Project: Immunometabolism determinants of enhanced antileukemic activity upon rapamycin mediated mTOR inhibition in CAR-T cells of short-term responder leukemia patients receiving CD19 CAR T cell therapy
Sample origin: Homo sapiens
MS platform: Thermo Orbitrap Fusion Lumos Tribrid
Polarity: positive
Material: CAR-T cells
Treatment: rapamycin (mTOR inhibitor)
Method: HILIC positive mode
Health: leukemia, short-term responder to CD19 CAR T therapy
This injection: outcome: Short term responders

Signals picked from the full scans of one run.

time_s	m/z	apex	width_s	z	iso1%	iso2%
703	203.1139	3.8e5	4	-	-	-
703	347.0318	2.9e5	4	-	-	-
703	80.9478	2.7e5	45	-	-	-
703	82.9449	1.2e5	9	-	-	-
704	125.1073	6.6e5	14	-	-	-
705	130.1590	3.6e5	5	-	-	-
705	241.0234	1.6e5	22	-	-	-
705	258.9802	1.5e5	40	-	-	-
706	236.9983	3.7e5	22	-	-	-
706	142.9481	5.5e5	21	-	-	-
707	118.1226	1.5e6	10	-	-	-
708	338.0509	2.7e5	4	-	-	-
709	362.0951	4.4e5	5	-	-	-
709	356.0782	3.8e5	5	-	-	-
709	147.0824	1.4e5	8	-	-	-
709	100.1121	1.3e5	84	-	-	-
710	277.0837	3.4e5	4	-	-	-
710	492.6689	3.2e5	3	-	-	-
710	426.1615	2.7e5	3	-	-	-
710	408.6436	2.6e5	3	-	-	-
710	468.6226	2.5e5	3	-	-	-
710	124.9998	2.3e5	4	-	-	-
710	405.6350	1.8e5	3	-	-	-
710	494.1010	1.3e5	5	-	-	-
710	98.9842	1.3e5	4	-	-	-
711	184.0734	6.1e5	4	-	-	-
711	226.0841	5.1e5	7	-	-	-
711	442.1261	4.1e5	5	1	22	-
711	259.1072	2.8e5	4	-	-	-
711	86.0964	2.8e5	18	-	-	-
711	361.1092	2.2e5	4	-	-	-
711	374.0509	1.2e5	5	-	-	-
711	163.0713	1.2e5	12	-	-	-
711	400.0509	4.4e5	7	-	-	-
711	101.0710	3.9e5	6	-	-	-
711	102.0550	3.1e5	11	-	-	-
711	460.0989	2.6e5	4	-	-	-
711	148.0734	2.3e5	6	-	-	-
711	445.1348	2.2e5	3	-	-	-
711	221.5669	2.0e5	5	-	-	-
711	380.0174	1.9e5	5	-	-	-
711	616.1937	1.6e5	4	-	-	-
711	248.0660	1.6e5	5	-	-	-
711	365.0695	1.3e5	6	-	-	-
711	610.1798	1.2e5	5	-	-	-
711	462.0943	1.1e5	4	-	-	-
712	152.0318	2.1e5	8	-	-	-
712	349.0651	1.9e5	6	-	-	-
712	568.1019	1.3e5	5	-	-	-
712	331.0925	4.6e5	5	-	-	-
712	151.0478	3.1e5	8	-	-	-
712	267.0264	2.5e5	9	-	-	-
712	166.0532	2.3e5	11	-	-	-
712	315.1276	1.8e5	5	-	-	-
712	185.0323	1.1e5	6	-	-	-
713	337.1095	5.0e5	5	1	10	-
713	371.0469	2.9e5	5	-	-	-
713	80.0495	1.9e5	12	-	-	-
713	521.1251	1.4e5	5	-	-	-
714	359.0913	1.0e6	5	1	9	-
714	353.0743	3.2e5	6	-	-	-
714	527.1420	2.3e5	5	-	-	-
714	207.0143	1.5e5	5	-	-	-
714	273.0432	1.3e5	6	-	-	-
714	245.0446	2.5e5	9	-	-	-
714	263.0173	1.6e5	9	-	-	-
715	102.1277	6.3e5	6	-	-	-
715	310.9993	2.8e5	6	-	-	-
715	226.0500	2.5e5	9	-	-	-
715	318.0648	1.5e5	5	-	-	-
715	106.0499	6.1e5	3	-	-	-
716	383.1158	7.9e5	2	-	-	-
716	106.0862	6.8e5	18	-	-	-
716	279.0388	2.1e5	4	-	-	-
716	263.0612	1.4e5	4	-	-	-
717	146.9804	1.3e6	6	-	-	-
717	150.0138	3.2e5	6	-	-	-
718	277.0829	8.8e5	5	1	9	5
718	106.0499	6.0e5	4	-	-	-
718	299.0649	3.6e5	4	-	-	-
719	87.0553	2.9e5	2	-	-	-
719	104.9923	1.3e6	10	-	-	-
719	178.0711	1.2e5	20	-	-	-
720	331.0602	2.5e5	8	-	-	-
720	296.9837	2.0e5	11	-	-	-
720	325.0433	1.5e5	8	-	-	-
720	303.0614	1.4e5	9	-	-	-
721	249.0017	1.6e5	11	-	-	-
721	102.1277	6.4e5	4	-	-	-
721	87.0553	4.4e5	8	-	-	-
721	130.1590	3.7e5	23	-	-	-
721	155.0428	2.3e5	7	-	-	-
722	118.1227	1.4e6	13	-	-	-
722	146.9804	1.3e6	4	-	-	-
722	122.0812	3.5e5	29	-	-	-
722	414.0626	2.8e5	5	-	-	-
722	379.9857	1.4e5	5	-	-	-
722	408.0457	1.4e5	5	-	-	-
722	98.9842	1.3e5	5	-	-	-
722	426.0184	1.2e5	4	-	-	-
722	404.0364	1.1e5	5	-	-	-
722	198.0527	7.2e5	4	1	6	-
722	195.0030	5.4e5	4	-	-	-
722	453.1008	3.7e5	4	-	-	-
722	475.0827	2.9e5	4	-	-	-
722	431.1190	2.6e5	4	-	-	-
722	116.0343	2.1e5	10	-	-	-
722	314.0314	2.0e5	4	-	-	-
722	497.0647	1.9e5	4	-	-	-
722	386.0635	1.7e5	4	-	-	-
722	229.1184	1.4e5	14	-	-	-
723	365.1052	1.7e5	8	-	-	-
724	106.0863	7.1e5	9	-	-	-
724	125.1074	6.3e5	36	-	-	-
724	198.0850	2.8e5	5	-	-	-
724	253.0108	2.0e5	11	-	-	-
725	124.0870	4.9e5	8	-	-	-
725	176.1031	4.0e5	5	-	-	-
725	159.0764	2.0e5	6	-	-	-
725	282.9498	1.2e5	25	-	-	-
725	102.1277	6.9e5	5	-	-	-
725	231.0290	2.4e5	11	-	-	-
725	86.0964	2.2e5	4	-	-	-
727	83.0604	1.3e6	11	-	-	-
727	486.1684	5.2e5	5	1	18	12
727	508.1503	2.6e5	5	-	-	-
728	124.0869	4.6e5	3	-	-	-
728	175.9853	2.3e5	29	-	-	-
728	241.0234	1.7e5	29	-	-	-
729	157.9746	7.7e5	37	-	-	-
729	164.9300	2.5e5	19	-	-	-
729	214.9692	1.3e5	7	-	-	-
730	202.0000	2.3e5	23	-	-	-
730	330.9571	1.9e5	20	-	-	-
730	222.0052	1.6e5	79	-	-	-
731	280.9543	3.0e5	25	-	-	-
731	210.9931	1.5e5	36	-	-	-
732	86.0964	2.1e5	80	-	-	-
732	97.9913	1.7e5	33	-	-	-
733	392.0343	7.4e5	8	1	11	-
733	333.0864	2.4e5	9	-	-	-
733	95.0604	2.1e5	11	-	-	-
733	216.9850	1.1e6	9	-	-	-
733	542.0656	1.5e5	7	-	-	-
733	269.9669	1.3e5	10	-	-	-
733	198.9897	1.3e5	24	-	-	-
734	104.9923	1.2e6	5	-	-	-
734	173.0210	7.8e5	8	1	3	-
734	98.9842	4.7e5	8	-	-	-
734	251.9946	2.0e5	8	-	-	-
734	336.9439	2.0e5	10	-	-	-
734	388.9985	1.8e5	6	-	-	-
734	199.0390	1.2e5	35	-	-	-
734	355.0690	1.2e5	13	-	-	-
734	81.0447	4.3e5	6	-	-	-
734	195.0030	3.7e5	8	-	-	-
734	238.9669	1.7e5	8	-	-	-
734	216.0278	1.5e5	29	-	-	-
734	292.9712	1.2e5	8	-	-	-
735	74.0964	1.3e6	58	-	-	-
735	136.0618	7.5e5	13	-	-	-
735	102.1277	6.7e5	3	-	-	-
735	124.0870	4.4e5	7	-	-	-
735	130.1591	3.8e5	35	-	-	-
736	200.0046	3.5e5	33	-	-	-
736	98.9752	1.3e5	31	-	-	-
738	347.0251	2.6e5	8	-	-	-
738	294.0059	1.8e5	21	-	-	-
738	369.0069	1.8e5	7	-	-	-
739	165.0509	5.7e5	56	-	-	-
739	325.0433	4.7e5	7	1	11	-
739	159.9700	3.2e5	31	-	-	-
739	182.0319	2.0e5	31	-	-	-
740	104.9923	1.1e6	5	-	-	-
740	124.0869	4.6e5	13	1	9	-
740	141.9834	2.9e5	31	-	-	-
740	206.0594	2.5e5	5	-	-	-
741	83.0604	1.3e6	22	-	-	-
741	139.9880	8.0e5	34	-	-	-
741	200.0230	7.8e5	31	1	7	-
741	180.9785	7.3e5	31	1	6	-
741	158.0125	6.1e5	32	-	-	-
741	102.1277	6.1e5	9	-	-	-
741	81.0447	4.0e5	11	-	-	-
741	202.9942	3.0e5	35	-	-	-
741	255.0647	1.8e5	4	-	-	-
741	267.1123	1.6e5	5	-	-	-
741	297.9912	1.2e5	19	-	-	-
741	289.9808	4.6e5	23	-	-	-
741	236.9983	4.2e5	31	1	8	-
741	122.0812	4.0e5	21	-	-	-
741	175.0013	2.9e5	33	-	-	-
741	291.9763	1.6e5	22	-	-	-
741	154.0050	1.3e5	33	-	-	-
741	154.9774	1.2e5	19	-	-	-
742	333.0606	9.4e5	2	-	-	-
742	373.0152	6.1e5	2	-	-	-
742	227.0341	5.8e5	2	-	-	-
742	311.9834	4.6e5	2	-	-	-
742	118.0863	3.1e5	31	-	-	-
742	264.0014	2.9e5	3	-	-	-
742	290.1349	2.4e5	4	-	-	-
742	305.9665	2.2e5	4	-	-	-
742	375.0107	2.1e5	2	-	-	-
742	170.0924	1.6e5	4	-	-	-
742	387.0947	1.5e5	3	-	-	-
742	396.0071	1.4e5	2	-	-	-
742	246.0287	1.4e5	3	-	-	-
742	312.1171	1.2e5	2	-	-	-
743	351.0333	9.4e5	3	-	-	-
743	142.9481	8.5e5	19	-	-	-
743	106.0863	7.9e5	19	-	-	-
743	290.0015	6.7e5	3	-	-	-
743	431.0376	4.5e5	2	-	-	-
743	262.9070	4.3e5	2	-	-	-
743	353.0289	3.1e5	3	-	-	-
743	85.0283	2.7e5	4	-	-	-
743	371.0363	2.5e5	4	-	-	-
743	365.1125	2.4e5	4	-	-	-
743	228.0198	2.3e5	77	-	-	-
743	79.0416	2.1e5	5	-	-	-
743	409.9600	1.9e5	2	-	-	-
743	403.9432	1.8e5	4	-	-	-
743	529.0139	1.2e5	3	-	-	-
743	203.1503	1.2e5	8	-	-	-
744	381.9613	6.0e5	4	-	-	-
744	349.0544	4.0e5	7	-	-	-
744	80.0494	3.8e5	5	-	-	-
744	149.0574	3.4e5	4	-	-	-
744	131.0338	3.3e5	4	-	-	-
744	283.9845	3.1e5	4	-	-	-
744	352.0551	2.1e5	3	-	-	-
744	301.9573	1.8e5	6	-	-	-
744	278.9099	1.8e5	2	-	-	-
744	387.9782	1.5e5	3	-	-	-
744	449.0104	1.4e5	3	-	-	-
744	330.0732	1.5e6	4	1	12	-
744	479.9381	3.3e5	4	-	-	-
744	137.0458	2.5e5	5	-	-	-
745	152.0318	2.8e5	5	-	-	-
745	295.1139	1.5e5	5	-	-	-
745	428.0174	7.0e5	4	1	15	-
745	194.1176	4.4e5	170	-	-	-
745	330.0407	3.9e5	4	1	13	-
745	120.9660	2.9e5	2	-	-	-
745	399.9339	1.7e5	5	-	-	-
746	563.9134	5.8e5	4	1	11	-
746	465.9366	4.6e5	4	-	-	-
746	585.8955	1.3e5	4	-	-	-
746	497.9109	1.1e5	4	-	-	-
746	647.4584	1.5e5	14	1	41	-
748	336.8942	9.1e5	13	-	-	-
748	352.8530	1.2e5	21	-	-	-
749	102.1277	6.6e5	7	-	-	-
749	81.0447	3.6e5	3	-	-	-
749	116.0107	3.3e5	3	-	-	-
749	294.9382	2.3e5	6	-	-	-
749	282.9610	1.9e5	11	-	-	-
749	353.9206	1.6e5	14	-	-	-
749	400.9007	1.2e5	7	-	-	-
749	433.8869	3.9e5	8	-	-	-
749	218.9431	3.3e5	9	-	-	-
749	514.8370	2.4e5	8	-	-	-
749	391.8842	2.3e5	20	-	-	-
749	392.9150	2.0e5	6	-	-	-
749	140.0108	1.9e5	6	-	-	-
749	414.8974	1.5e5	9	-	-	-
749	278.8758	1.5e5	9	-	-	-
749	311.9646	1.3e5	6	-	-	-
749	282.9687	1.1e5	11	-	-	-
750	448.8345	3.9e5	19	-	-	-
750	409.9416	1.2e5	6	-	-	-
751	120.9661	8.1e5	8	-	-	-
751	297.9910	1.7e5	14	-	-	-
751	378.9410	1.7e5	10	-	-	-
751	146.9804	1.4e6	176	-	-	-
751	281.9647	2.5e5	11	-	-	-
752	460.8242	3.9e5	16	-	-	-
752	81.0447	3.7e5	3	-	-	-
752	124.0869	3.7e5	3	-	-	-
752	528.8384	3.0e5	18	-	-	-
752	522.8452	2.5e5	15	1	16	-
753	293.0982	5.9e5	5	1	9	-
753	364.9672	2.6e5	18	-	-	-
753	420.8975	2.4e5	14	-	-	-
753	518.8738	1.6e5	13	-	-	-
753	462.9441	1.3e5	15	-	-	-
753	598.8404	1.2e5	11	-	-	-
753	219.0977	1.2e5	4	-	-	-
753	106.0863	3.8e5	9	-	-	-
753	414.8842	3.7e5	19	-	-	-
753	88.0393	2.0e5	8	-	-	-
753	450.8299	1.6e5	16	-	-	-
753	549.8978	1.4e5	6	-	-	-
754	156.0268	2.3e5	8	-	-	-
754	306.0756	2.1e5	6	1	17	-
755	414.0017	2.0e5	8	-	-	-
755	188.1758	1.3e5	11	-	-	-
755	83.0604	1.1e6	4	-	-	-
755	116.0342	1.1e5	8	-	-	-
756	124.0869	3.8e5	4	1	9	-
756	130.0499	3.2e5	10	-	-	-
756	430.8617	1.3e6	19	-	-	-
756	358.8761	4.3e5	22	-	-	-
756	81.0447	3.7e5	6	-	-	-
756	293.9076	3.7e5	26	-	-	-
756	452.8436	3.4e5	17	-	-	-
756	350.8576	2.9e5	21	-	-	-
756	109.0284	2.9e5	6	-	-	-
756	386.9493	2.2e5	16	-	-	-
756	350.8954	2.0e5	26	-	-	-
756	338.9016	1.7e5	19	-	-	-
756	422.9050	1.6e5	16	-	-	-
756	222.9799	1.2e5	14	-	-	-
757	332.8849	7.0e5	26	-	-	-
757	324.9282	5.3e5	15	-	-	-
757	324.0592	3.3e5	7	1	13	-
757	227.1141	3.1e5	5	-	-	-
757	442.8793	1.2e5	13	-	-	-
758	102.1277	6.4e5	10	-	-	-
758	236.9571	3.7e5	92	-	-	-
758	238.9526	1.4e5	67	-	-	-
758	473.1196	1.3e5	4	-	-	-
759	142.9481	1.0e6	25	-	-	-
759	240.9251	3.0e5	22	-	-	-
759	152.0567	1.2e5	7	-	-	-
759	346.9100	1.2e5	12	-	-	-
759	364.0653	8.7e5	6	1	13	-
759	380.8579	2.4e5	12	-	-	-
759	373.9113	2.2e5	23	-	-	-
759	386.0472	2.0e5	6	-	-	-
759	205.0819	1.6e5	4	-	-	-
759	470.8161	1.5e5	18	-	-	-
759	295.9029	1.4e5	27	-	-	-
762	83.0604	1.1e6	8	-	-	-
762	134.0448	5.5e5	4	-	-	-
762	664.1160	2.8e5	5	1	30	-
762	582.0605	5.1e5	4	1	20	-
762	81.0447	3.8e5	9	-	-	-
763	276.1191	4.5e5	3	-	-	-
763	262.9070	3.8e5	19	-	-	-
764	104.9923	4.7e5	11	-	-	-
764	354.8668	3.0e5	19	-	-	-
764	130.0973	1.2e5	2	-	-	-
765	130.1590	3.3e5	11	-	-	-
765	357.0558	2.8e5	4	-	-	-
765	489.1145	2.1e5	5	-	-	-
765	186.0762	1.8e5	4	-	-	-
766	335.0739	1.1e6	4	1	14	-
766	608.0888	9.1e5	4	1	18	5
766	125.1074	6.0e5	54	-	-	-
766	630.0705	3.2e5	4	1	23	-
766	204.0867	2.7e5	4	-	-	-
766	138.0550	2.5e5	4	-	-	-
766	426.9915	1.9e5	5	-	-	-
766	96.0444	1.5e5	18	-	-	-
766	706.0649	1.3e5	4	-	-	-
766	106.0863	5.8e5	14	-	-	-
766	126.1365	2.2e5	149	-	-	-
766	477.0577	1.2e5	7	-	-	-
766	272.0177	1.2e5	29	-	-	-
768	197.1009	1.2e6	7	1	8	-
768	295.0780	5.5e5	7	1	8	8
768	72.0808	2.4e5	11	-	-	-
768	329.0157	1.8e5	7	-	-	-
768	506.9961	1.6e5	7	-	-	-
768	409.0197	1.4e5	7	-	-	-
768	447.0674	6.5e5	4	1	15	-
768	317.0599	1.9e5	7	-	-	-
768	273.0371	1.6e5	7	-	-	-
768	482.1978	1.2e5	5	-	-	-
769	102.1277	5.7e5	8	-	-	-
769	324.0592	4.6e5	5	1	10	-
769	112.0506	2.5e5	5	-	-	-
769	346.0410	2.2e5	5	-	-	-
769	84.0808	3.1e5	2	-	-	-
769	158.0924	2.8e5	8	-	-	-
769	110.0713	1.9e5	42	-	-	-
770	127.0979	1.1e6	9	1	8	-
770	176.1159	4.6e5	8	1	8	-
770	243.0266	3.9e5	7	-	-	-
770	112.0869	3.2e5	10	-	-	-
770	457.1305	1.8e5	4	-	-	-
770	305.0012	1.6e5	5	-	-	-
770	128.0819	1.1e5	12	-	-	-
771	283.0191	9.3e5	7	1	7	-
771	225.0160	6.4e5	6	1	6	-
771	104.9923	5.1e5	12	-	-	-
771	261.0371	4.6e5	7	1	6	-
771	278.0636	4.0e5	6	-	-	-
771	146.0925	3.5e5	11	-	-	-
771	130.0863	7.5e5	5	1	7	-
771	84.0808	4.6e5	8	-	-	-
771	127.0390	4.5e5	6	-	-	-
771	174.0876	3.0e5	11	-	-	-
771	169.0948	2.4e5	8	-	-	-
771	207.0053	2.4e5	7	-	-	-
771	70.0651	2.2e5	11	-	-	-
771	322.0697	1.4e5	5	-	-	-
772	148.1081	1.3e5	9	-	-	-
